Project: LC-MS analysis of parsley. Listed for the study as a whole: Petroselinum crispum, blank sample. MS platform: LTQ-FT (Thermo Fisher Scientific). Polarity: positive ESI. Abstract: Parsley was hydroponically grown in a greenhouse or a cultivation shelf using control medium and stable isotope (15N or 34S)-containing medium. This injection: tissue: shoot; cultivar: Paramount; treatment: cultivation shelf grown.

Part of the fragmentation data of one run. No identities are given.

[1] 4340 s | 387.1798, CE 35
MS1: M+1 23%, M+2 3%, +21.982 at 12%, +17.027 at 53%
strong (>30%): 282.1083 281.0095 126.9922 263.0984 264.0621 266.1340 118.9040 265.0782
medium (5-30%): 120.0679 128.0084

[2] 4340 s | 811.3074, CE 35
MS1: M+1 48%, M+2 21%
strong (>30%): 795.6860 794.4831 759.5497
medium (5-30%): 427.1622 777.4462 752.6417 656.2593 359.3981 378.0372 471.0583

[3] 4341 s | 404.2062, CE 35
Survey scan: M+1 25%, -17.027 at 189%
strong (>30%): 388.2191 387.2496
medium (5-30%): 386.4465 373.0782
weak (<5%): 341.3148 370.1849 315.3073

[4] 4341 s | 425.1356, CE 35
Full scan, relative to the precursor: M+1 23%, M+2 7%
strong (>30%): 408.3737 385.0954 407.4243 389.2178 380.3571 333.3018 252.9514 291.3140 419.3182
medium (5-30%): 311.8123

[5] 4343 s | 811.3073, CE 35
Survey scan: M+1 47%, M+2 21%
strong (>30%): 795.1928 652.7142 441.3090 758.7465 632.9805 777.4769 685.2564 781.1866
medium (5-30%): 795.8340 669.6516

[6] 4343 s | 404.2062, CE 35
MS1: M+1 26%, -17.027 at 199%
strong (>30%): 388.2430 387.3851
medium (5-30%): 373.0641 369.8963
weak (<5%): 287.2617

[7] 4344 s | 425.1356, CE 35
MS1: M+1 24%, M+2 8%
strong (>30%): 407.3674 408.1684 262.9974 358.1476 416.9557 317.6879 389.3286 344.2381
medium (5-30%): 408.9927 165.0292

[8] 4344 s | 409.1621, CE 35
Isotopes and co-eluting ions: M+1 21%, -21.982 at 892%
strong (>30%): 289.1103 390.4692
medium (5-30%): 391.3855 348.2646 379.1700 290.1720 349.2914
weak (<5%): 351.4239 318.8051 380.1535

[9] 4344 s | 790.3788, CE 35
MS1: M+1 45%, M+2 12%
strong (>30%): 774.3688 693.4547 775.4057 369.2936 640.1388 672.2706 658.6042 536.3480 622.2088 611.6756

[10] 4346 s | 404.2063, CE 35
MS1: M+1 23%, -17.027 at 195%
strong (>30%): 388.1733 387.3436
medium (5-30%): 373.1010
weak (<5%): 369.3708 385.7239 361.3437 267.0407 307.0699 368.4071 360.2883

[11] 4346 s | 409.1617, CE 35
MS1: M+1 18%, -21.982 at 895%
strong (>30%): 289.0638 390.3949 391.4308
medium (5-30%): 379.2342 363.3455 348.0299 290.1096 372.3069 380.3803
weak (<5%): 367.9704

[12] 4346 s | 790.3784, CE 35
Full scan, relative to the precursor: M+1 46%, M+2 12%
strong (>30%): 774.1432 645.1077 657.9985 760.3750 403.3689 445.3005 625.6490 498.2862 503.6804
medium (5-30%): 412.2959

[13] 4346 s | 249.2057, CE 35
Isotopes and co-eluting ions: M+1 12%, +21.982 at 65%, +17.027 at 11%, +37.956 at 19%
strong (>30%): 172.9503 114.8720
medium (5-30%): 116.9724 234.0365 174.8567 231.1261 100.9348

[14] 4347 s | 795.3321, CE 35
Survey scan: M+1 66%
strong (>30%): 409.3414 777.4030 763.5947
medium (5-30%): 759.1058 640.5809 776.3685 616.7071 432.2435 604.7307 484.6744

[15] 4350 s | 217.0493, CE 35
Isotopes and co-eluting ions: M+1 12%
strong (>30%): 201.9563
medium (5-30%): 173.0308 189.0601
weak (<5%): 203.1141

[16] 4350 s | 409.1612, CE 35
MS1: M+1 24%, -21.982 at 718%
strong (>30%): 289.1923 390.4533 391.3492
medium (5-30%): 348.9013
weak (<5%): 379.2708 353.1883 341.8757 365.2906 318.3935 320.1015

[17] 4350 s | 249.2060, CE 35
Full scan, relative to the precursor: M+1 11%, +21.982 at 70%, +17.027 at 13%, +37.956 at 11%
strong (>30%): 172.9314
medium (5-30%): 115.0760 116.9036 231.0162 234.0711
weak (<5%): 174.9987 101.0598

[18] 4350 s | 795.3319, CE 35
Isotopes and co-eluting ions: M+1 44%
strong (>30%): 409.3449 767.9841 613.8865 626.4562 704.6801
medium (5-30%): 776.3408 777.3989 751.6189 639.1470 668.9317

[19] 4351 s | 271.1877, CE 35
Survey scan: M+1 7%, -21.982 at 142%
strong (>30%): 253.1315 153.0339 243.1135
medium (5-30%): 229.1232 211.2243 229.9861 202.9390 235.1283 137.0059 171.1043

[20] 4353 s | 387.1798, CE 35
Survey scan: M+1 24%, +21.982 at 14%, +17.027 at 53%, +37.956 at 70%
strong (>30%): 281.1596 263.0996 127.0591 265.1867 119.0782
medium (5-30%): 233.0947 245.0403 369.1930 145.1177 137.0695

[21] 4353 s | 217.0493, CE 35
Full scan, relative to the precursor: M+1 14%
strong (>30%): 201.9760
medium (5-30%): 172.9792 188.9938
weak (<5%): 144.9599

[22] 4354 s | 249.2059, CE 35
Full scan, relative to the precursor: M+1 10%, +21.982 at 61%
strong (>30%): 172.9381
medium (5-30%): 115.0424 117.0227 231.0447 174.9272 100.9756
weak (<5%): 234.0976

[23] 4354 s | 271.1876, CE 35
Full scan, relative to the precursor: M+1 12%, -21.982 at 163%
strong (>30%): 253.2243 229.1855
medium (5-30%): 152.9566 225.0448 243.1095 129.0450 193.0561 214.8328 254.2259 203.0053

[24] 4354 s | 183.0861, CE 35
strong (>30%): 164.9629 146.9762
medium (5-30%): 141.9103 128.9200
weak (<5%): 68.9405 99.0322 111.0450

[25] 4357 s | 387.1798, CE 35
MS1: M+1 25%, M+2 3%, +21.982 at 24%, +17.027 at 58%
strong (>30%): 281.0441 262.9773 126.9532 265.1805
medium (5-30%): 119.0106 369.3497 233.0310 245.0606 144.9723 136.9469

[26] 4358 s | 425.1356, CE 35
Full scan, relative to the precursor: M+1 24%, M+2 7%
strong (>30%): 407.4061 406.2998 389.2335 365.2664
medium (5-30%): 415.7310 343.3543 325.2724 379.1861 371.3830 185.0802

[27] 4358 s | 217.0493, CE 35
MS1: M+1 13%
strong (>30%): 201.9707
medium (5-30%): 172.9725 188.9487
weak (<5%): 203.1144 117.0615

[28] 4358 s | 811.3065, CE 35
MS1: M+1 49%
strong (>30%): 792.7253 793.4930
medium (5-30%): 689.5357 584.5359 425.2215 679.2308 765.1404 727.1490 761.9445 649.8065

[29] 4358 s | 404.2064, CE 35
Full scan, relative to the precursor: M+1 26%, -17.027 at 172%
strong (>30%): 387.1272
weak (<5%): 368.6559 369.3328 385.2962

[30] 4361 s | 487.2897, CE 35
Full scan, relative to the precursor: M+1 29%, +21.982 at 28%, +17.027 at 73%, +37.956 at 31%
strong (>30%): 469.3936 441.1827
medium (5-30%): 395.4470 451.3046 325.2752 323.3104 307.3488 433.3704 458.6859 425.2379

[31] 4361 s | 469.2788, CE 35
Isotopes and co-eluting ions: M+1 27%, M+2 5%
strong (>30%): 307.3270 451.3787
medium (5-30%): 215.2216 415.3787 433.4122 233.2154 341.2902 323.2721 213.2162 173.0599

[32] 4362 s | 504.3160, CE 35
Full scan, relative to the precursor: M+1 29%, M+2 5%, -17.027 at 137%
strong (>30%): 469.2224 325.1620 486.3802
medium (5-30%): 487.1984 307.1594 233.2327 430.8824
weak (<5%): 215.0877 388.8431 485.3516

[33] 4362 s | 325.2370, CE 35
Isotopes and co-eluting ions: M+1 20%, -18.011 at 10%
strong (>30%): 233.1582 307.2346 215.1519
medium (5-30%): 268.1443 269.2337 251.2803 135.1265 205.2434
weak (<5%): 149.1486 289.2235

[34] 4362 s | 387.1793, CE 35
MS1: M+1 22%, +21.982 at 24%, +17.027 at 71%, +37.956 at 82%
strong (>30%): 281.0698 296.3361 263.0242 127.0076 369.3108 118.9248 265.1712
medium (5-30%): 245.0694 233.0320 144.9976

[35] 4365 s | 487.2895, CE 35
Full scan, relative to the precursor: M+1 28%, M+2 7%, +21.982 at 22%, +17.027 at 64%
strong (>30%): 469.2704
medium (5-30%): 395.3757 391.3386 433.3777 451.4962 233.2409 307.2674 377.3324 367.2541 431.3484

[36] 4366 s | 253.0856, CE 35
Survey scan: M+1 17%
strong (>30%): 151.0939
medium (5-30%): 225.1362 238.0459 129.0624 151.9654
weak (<5%): 103.1334 141.1692 235.0592 182.9890 164.8780

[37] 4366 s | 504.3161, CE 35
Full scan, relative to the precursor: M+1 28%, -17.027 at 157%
strong (>30%): 469.2403 325.1422 486.6945
medium (5-30%): 485.5315 307.2132 430.7883 233.2752
weak (<5%): 215.2185 335.2509 334.1145

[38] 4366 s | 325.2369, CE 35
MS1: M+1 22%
strong (>30%): 233.1903 307.2529 215.1431
medium (5-30%): 135.1091 269.2151 149.1098 251.1794
weak (<5%): 235.2277 121.0810 289.3223

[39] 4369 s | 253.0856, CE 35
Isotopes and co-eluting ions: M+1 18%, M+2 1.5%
strong (>30%): 150.9575
medium (5-30%): 238.1066 152.0345 128.9523 225.0375 239.0540
weak (<5%): 169.0113 251.2785 181.8009 194.1302

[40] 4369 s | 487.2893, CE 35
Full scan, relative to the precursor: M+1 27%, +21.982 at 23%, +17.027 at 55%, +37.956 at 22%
strong (>30%): 469.3013
medium (5-30%): 395.3052 433.3498 325.2037 451.2377 391.2340 307.2852
weak (<5%): 377.3683 233.2699 359.2651

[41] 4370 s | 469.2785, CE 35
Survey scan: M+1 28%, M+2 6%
strong (>30%): 307.2274 451.3507
medium (5-30%): 415.3851 215.1954 433.3984 233.2361 341.3223 323.2800 159.0976 213.2216

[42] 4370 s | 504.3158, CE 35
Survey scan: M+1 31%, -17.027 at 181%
strong (>30%): 469.3319 325.2483 486.5302
medium (5-30%): 487.1736 485.5084 307.1581
weak (<5%): 215.1676 233.0682 360.1504 419.8002

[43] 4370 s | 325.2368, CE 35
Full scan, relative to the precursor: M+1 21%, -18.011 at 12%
strong (>30%): 233.1306 307.2322 215.1417
medium (5-30%): 135.0647 251.1414 149.0476
weak (<5%): 235.2673 205.2123 269.1321 289.2233

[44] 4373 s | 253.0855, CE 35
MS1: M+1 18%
strong (>30%): 150.9410
medium (5-30%): 128.9921 238.1437 196.9491 151.9162 180.9466
weak (<5%): 167.0241 225.0559 239.0596 130.1688

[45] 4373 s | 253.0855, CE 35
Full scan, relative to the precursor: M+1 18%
strong (>30%): 151.0485
medium (5-30%): 152.0565 238.1112 225.1376 129.1223 197.1602 178.9033
weak (<5%): 239.1522

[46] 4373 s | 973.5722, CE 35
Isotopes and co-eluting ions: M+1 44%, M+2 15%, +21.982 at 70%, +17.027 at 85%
strong (>30%): 955.7351 903.5207 954.4522 683.4515
medium (5-30%): 329.0128 740.3939 486.6867 811.4104 791.7552 509.3871

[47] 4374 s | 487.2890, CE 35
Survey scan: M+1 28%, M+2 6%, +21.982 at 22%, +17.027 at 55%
strong (>30%): 470.3180 469.3386
medium (5-30%): 452.2863 392.4161 396.3513 395.2887 471.2668 215.1140 374.2147 368.3788

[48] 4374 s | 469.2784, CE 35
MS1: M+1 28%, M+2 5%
strong (>30%): 307.1913 451.3199 415.3536
medium (5-30%): 215.1688 308.2485 433.3277 233.1430 341.2341 323.1531 452.3372

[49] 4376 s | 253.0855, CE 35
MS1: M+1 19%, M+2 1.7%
strong (>30%): 151.0764
medium (5-30%): 238.0177 151.9704 239.1654 225.0959 128.9903 102.9775
weak (<5%): 251.0592 196.9164

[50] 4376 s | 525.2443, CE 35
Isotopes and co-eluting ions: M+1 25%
strong (>30%): 507.2407 289.1455 275.1478 348.7391 418.7043
medium (5-30%): 414.1577 506.1627 293.2981 410.4788 491.4442

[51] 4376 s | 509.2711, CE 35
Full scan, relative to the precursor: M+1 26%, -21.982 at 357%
strong (>30%): 259.0674 203.1014 347.3027
medium (5-30%): 491.3404 401.3316 185.0573 453.2411 329.1016
weak (<5%): 490.5443 428.3329

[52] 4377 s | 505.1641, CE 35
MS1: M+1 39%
strong (>30%): 469.3900 486.5290
medium (5-30%): 487.4654 325.0438 468.7245 184.0710 233.1795 439.8989 431.3106 485.3927

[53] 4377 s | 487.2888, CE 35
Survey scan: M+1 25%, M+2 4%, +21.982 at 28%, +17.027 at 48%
strong (>30%): 470.3459 469.4768
medium (5-30%): 392.3232 325.3796 253.1463 377.3079 326.2161 443.8850 459.4510 437.0429

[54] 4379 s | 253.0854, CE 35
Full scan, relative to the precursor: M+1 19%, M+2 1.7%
strong (>30%): 151.0611
medium (5-30%): 238.0417 151.9915 225.0713 128.9547 239.1781 226.1415 251.1164
weak (<5%): 197.2316 169.1470

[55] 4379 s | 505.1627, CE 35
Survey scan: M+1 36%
strong (>30%): 469.3145 486.3054 487.2206
medium (5-30%): 253.1877 325.0715 184.1089 431.3208 458.9665 367.2268 495.5951

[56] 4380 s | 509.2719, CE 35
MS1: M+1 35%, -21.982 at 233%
strong (>30%): 203.1128 259.1328 347.3385
medium (5-30%): 185.1379 491.3386 453.2400 401.1243 329.3353 363.2928 435.2675

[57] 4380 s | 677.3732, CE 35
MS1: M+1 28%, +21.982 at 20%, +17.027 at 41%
strong (>30%): 659.3995 543.4370 550.9527
medium (5-30%): 424.8035 641.6553 420.0165 440.2629 636.3244 515.4362 589.4258

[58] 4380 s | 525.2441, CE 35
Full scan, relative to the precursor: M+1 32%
strong (>30%): 399.4297
medium (5-30%): 406.8766 289.1381 418.4354 507.3591 293.1040 275.0942 349.1339 411.3329 407.8436

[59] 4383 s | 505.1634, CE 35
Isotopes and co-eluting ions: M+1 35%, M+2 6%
strong (>30%): 263.2163
medium (5-30%): 398.2382 425.4226 380.0814
weak (<5%): 254.1320 253.1629 488.4581 487.1867 358.2823

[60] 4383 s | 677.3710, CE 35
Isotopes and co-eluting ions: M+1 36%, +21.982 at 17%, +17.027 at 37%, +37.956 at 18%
strong (>30%): 551.3074 524.6918 658.7704 543.3497 425.0768
medium (5-30%): 627.1170 644.9140 556.8307 577.2972 659.5920

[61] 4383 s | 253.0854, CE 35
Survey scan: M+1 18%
strong (>30%): 152.0033 150.9296 153.0232
medium (5-30%): 239.0500 130.0565 240.1429 128.8737 227.0532 226.1632 198.1541

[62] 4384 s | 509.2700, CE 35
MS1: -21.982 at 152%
strong (>30%): 259.0864 347.3286 203.1061 491.2881
medium (5-30%): 185.0505 453.3799 383.4610 468.2067 400.6664 253.2893

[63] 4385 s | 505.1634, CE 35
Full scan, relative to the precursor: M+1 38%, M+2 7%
strong (>30%): 263.1518
medium (5-30%): 254.1635 398.2173 487.5548 253.1393 488.3918 307.1998 497.4295 425.3023 398.8254

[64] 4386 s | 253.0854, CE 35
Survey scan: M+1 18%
strong (>30%): 151.9664 151.0304 153.0194
medium (5-30%): 198.0381 129.0190 239.1234 130.0322 226.1190 227.2345 240.0470

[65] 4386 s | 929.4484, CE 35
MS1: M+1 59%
strong (>30%): 911.0790 676.7610
medium (5-30%): 802.5809 605.1982 885.5086 912.7294 766.2259 581.2615 503.2599 753.4753

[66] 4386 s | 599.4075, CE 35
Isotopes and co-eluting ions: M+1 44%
strong (>30%): 507.5110 581.4620
medium (5-30%): 221.1553 563.4914 281.1685 377.3593 441.5100 489.3581
weak (<5%): 493.3715 391.4476

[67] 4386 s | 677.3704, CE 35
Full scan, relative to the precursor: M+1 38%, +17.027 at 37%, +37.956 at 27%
strong (>30%): 550.9325 551.5822 659.5516
medium (5-30%): 425.2258 658.7842 633.0607 617.4745 543.4003 524.9251 595.0707

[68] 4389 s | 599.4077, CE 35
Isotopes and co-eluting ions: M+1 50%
strong (>30%): 507.4575 581.4565
medium (5-30%): 221.0569 281.2579 493.4535 563.5707 441.3942 299.2656
weak (<5%): 415.3926 377.2925

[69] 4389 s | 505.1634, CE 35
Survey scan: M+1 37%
strong (>30%): 263.2863 253.0872 254.1476 398.3335 487.2842
medium (5-30%): 380.2584 488.2609 412.2301 307.2300 497.4907

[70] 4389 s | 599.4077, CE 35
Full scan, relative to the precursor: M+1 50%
strong (>30%): 507.3999 581.4922 508.4532
medium (5-30%): 582.4988 221.1786 563.4422 377.2719 441.4623 209.2186 391.3792

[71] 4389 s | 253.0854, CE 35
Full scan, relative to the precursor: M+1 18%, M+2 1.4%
strong (>30%): 152.0234 150.9608
medium (5-30%): 239.0764 153.0602 240.0498 226.0772 129.1304 130.0768 170.0685 198.1084

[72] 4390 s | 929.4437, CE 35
strong (>30%): 802.5874
medium (5-30%): 885.0919 911.4695 910.5958 896.6411 473.4684 767.0921 687.5622 893.2010 572.0717

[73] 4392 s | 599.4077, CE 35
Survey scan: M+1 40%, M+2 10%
strong (>30%): 507.3936 581.5576
medium (5-30%): 221.1005 563.4933 364.2513 441.3890 377.4081 281.1206
weak (<5%): 209.1003 489.5434

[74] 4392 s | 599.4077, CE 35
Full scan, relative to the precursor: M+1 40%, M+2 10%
strong (>30%): 507.4583 581.4744
medium (5-30%): 508.4963 221.0872 582.5407 441.3813 391.4315 563.5417 377.3916 415.4489

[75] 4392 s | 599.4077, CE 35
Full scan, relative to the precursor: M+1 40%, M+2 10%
strong (>30%): 508.4182 582.5070
medium (5-30%): 509.4608 507.3560 583.5836 221.1999 564.4976 365.3202 222.1331 442.2990

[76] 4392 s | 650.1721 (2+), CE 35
strong (>30%): 524.1026
medium (5-30%): 398.0420 616.4391
weak (<5%): 604.0950 351.9567

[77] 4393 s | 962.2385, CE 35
strong (>30%): 767.2690 879.5765 709.7041 828.3013 819.2782 726.8600 799.4843 885.2385 943.3408 764.1234

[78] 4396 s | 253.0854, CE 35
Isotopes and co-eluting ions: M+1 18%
strong (>30%): 150.9140 253.0859
medium (5-30%): 237.9932 128.9426 225.1831 166.9882 179.1569
weak (<5%): 151.9794 239.0016 197.1779

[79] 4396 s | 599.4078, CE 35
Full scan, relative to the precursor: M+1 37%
strong (>30%): 507.4063 581.4781 508.4039
medium (5-30%): 582.5851 221.1129 563.5115 233.2470 364.3065 377.3572 391.3828

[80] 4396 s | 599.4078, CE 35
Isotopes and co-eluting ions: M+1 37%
strong (>30%): 508.4224 582.4487
medium (5-30%): 507.3829 509.5430 583.5745 564.4362 221.1118 222.1893 442.4804 366.3280

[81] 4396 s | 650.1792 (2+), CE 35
strong (>30%): 524.1135
medium (5-30%): 398.0577 616.4128
weak (<5%): 603.9732 632.2163 617.4443 631.3074 615.7100

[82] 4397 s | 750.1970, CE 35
strong (>30%): 731.5824 732.5508 704.4389 497.9665 665.9576 584.5576
medium (5-30%): 661.7957 623.3438 656.7818 717.5479

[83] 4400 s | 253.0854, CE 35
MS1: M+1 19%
strong (>30%): 150.9568
medium (5-30%): 238.1435 225.0994 197.1394 128.9161
weak (<5%): 151.9513 102.9962 239.2842 123.0367

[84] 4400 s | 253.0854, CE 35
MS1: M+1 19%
strong (>30%): 150.9952
medium (5-30%): 151.9988 238.0443 128.9966 224.9648 239.0825 226.1170 197.2107
weak (<5%): 103.0833 179.1843

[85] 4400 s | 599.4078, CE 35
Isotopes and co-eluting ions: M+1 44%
strong (>30%): 508.4151 582.4430
medium (5-30%): 509.4172 507.3945 583.4901 221.2039 564.4344 378.2739 222.1131 442.4694

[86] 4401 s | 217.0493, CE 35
strong (>30%): 202.0172
medium (5-30%): 173.0247 189.0922
weak (<5%): 161.0669

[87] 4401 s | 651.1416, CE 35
strong (>30%): 524.3589 271.0960
medium (5-30%): 519.1793 398.1172
weak (<5%): 433.1404 617.5392 475.2628

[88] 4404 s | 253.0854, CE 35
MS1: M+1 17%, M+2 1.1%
strong (>30%): 151.0503
medium (5-30%): 238.1340 179.1416 152.1037 225.1474 128.9336 185.1342
weak (<5%): 122.9059 166.1746 197.0939

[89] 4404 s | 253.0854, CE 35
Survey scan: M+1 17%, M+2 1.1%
strong (>30%): 150.9968
medium (5-30%): 238.0822 152.0809 128.9618 224.9683 239.1982
weak (<5%): 197.1563 168.8793 129.9618 183.2289

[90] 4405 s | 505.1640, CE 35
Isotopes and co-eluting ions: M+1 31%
strong (>30%): 253.1891 487.1805
medium (5-30%): 486.4322 433.3547 359.4229 461.3566 469.8444 361.3344 431.3463
weak (<5%): 488.6940

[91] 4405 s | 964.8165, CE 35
strong (>30%): 946.7057 928.7095 919.8750
medium (5-30%): 878.3020 947.6137 918.4632 494.9137 656.4648 678.3852 700.2635

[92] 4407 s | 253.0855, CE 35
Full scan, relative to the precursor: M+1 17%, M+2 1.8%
strong (>30%): 150.9764
medium (5-30%): 238.0757 152.0679 225.0672 129.0672 197.0985
weak (<5%): 167.1037 239.1816

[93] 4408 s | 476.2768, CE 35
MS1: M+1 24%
strong (>30%): 335.2917
weak (<5%): 458.1987

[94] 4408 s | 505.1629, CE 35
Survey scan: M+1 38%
strong (>30%): 253.2330 487.3538 486.5833
medium (5-30%): 343.4100 346.3269 447.2664 444.1736 469.4232 378.3101 223.1509

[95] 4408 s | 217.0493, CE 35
strong (>30%): 201.9613
medium (5-30%): 173.0183 189.0533
weak (<5%): 145.0876 161.0653

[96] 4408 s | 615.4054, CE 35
strong (>30%): 523.4255 597.4850
medium (5-30%): 286.2372 221.1918 389.1643 533.5546 233.0676 441.4408 407.2911 596.5295

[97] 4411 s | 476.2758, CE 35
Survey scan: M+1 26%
strong (>30%): 335.2380
weak (<5%): 458.2352

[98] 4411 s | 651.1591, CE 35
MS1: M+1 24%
strong (>30%): 271.1418 519.1321
medium (5-30%): 565.1503
weak (<5%): 617.4744 633.4698 433.2061 632.3604 475.2205

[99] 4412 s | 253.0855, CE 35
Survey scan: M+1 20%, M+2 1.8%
strong (>30%): 152.0183 151.0989 239.0070
medium (5-30%): 129.9779 226.1879 153.0858 198.1382 238.2841 237.2941 129.0964

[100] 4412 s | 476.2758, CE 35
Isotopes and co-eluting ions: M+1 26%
strong (>30%): 336.3067 335.2927
medium (5-30%): 459.3114
weak (<5%): 458.3132
